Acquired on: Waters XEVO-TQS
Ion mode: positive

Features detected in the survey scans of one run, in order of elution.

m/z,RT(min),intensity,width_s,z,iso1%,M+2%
170.759,3.04,4.6e6,20,-,-,-
162.178,3.04,3.5e6,18,-,-,-
122.090,3.08,6.7e6,82,-,-,-
121.642,3.08,5.6e6,122,-,-,-
122.346,3.08,5.3e6,20,-,-,-
118.056,3.08,3.9e6,47,-,-,-
128.814,3.08,3.8e6,61,-,-,-
177.163,3.08,3.7e6,65,-,-,-
171.464,3.08,3.1e6,14,-,-,-
106.144,3.08,3.1e6,16,-,-,-
415.998,3.11,7.7e6,8,-,-,-
416.254,3.11,6.9e6,14,-,-,-
416.190,3.11,6.1e6,12,-,-,-
221.860,3.11,5.2e6,73,-,-,-
161.282,3.11,4.1e6,20,-,-,-
128.558,3.11,3.4e6,18,-,-,-
199.255,3.11,3.4e6,16,-,-,-
118.120,3.11,3.3e6,16,-,-,-
224.293,3.14,4.9e6,27,-,-,-
224.421,3.14,3.9e6,20,-,-,-
177.035,3.14,3.2e6,18,-,-,-
110.819,3.18,6.5e6,39,-,-,-
224.101,3.18,5.7e6,98,-,-,-
224.165,3.18,5.6e6,53,-,-,-
194.005,3.18,5.0e6,39,-,-,-
128.878,3.18,5.0e6,35,-,-,-
222.820,3.18,4.3e6,29,-,-,-
181.838,3.18,3.4e6,24,-,-,-
143.095,3.21,4.6e6,37,-,-,-
142.775,3.21,4.1e6,20,-,-,-
216.801,3.21,3.9e6,27,-,-,-
223.268,3.21,3.8e6,20,-,-,-
177.547,3.21,3.5e6,31,-,-,-
176.971,3.21,3.4e6,16,-,-,-
182.030,3.21,3.3e6,12,-,-,-
278.465,3.25,4.9e6,39,-,-,-
223.076,3.25,4.4e6,96,-,-,-
83.153,3.25,4.2e6,8,-,-,-
83.025,3.25,4.2e6,16,-,-,-
82.769,3.25,4.0e6,18,-,-,-
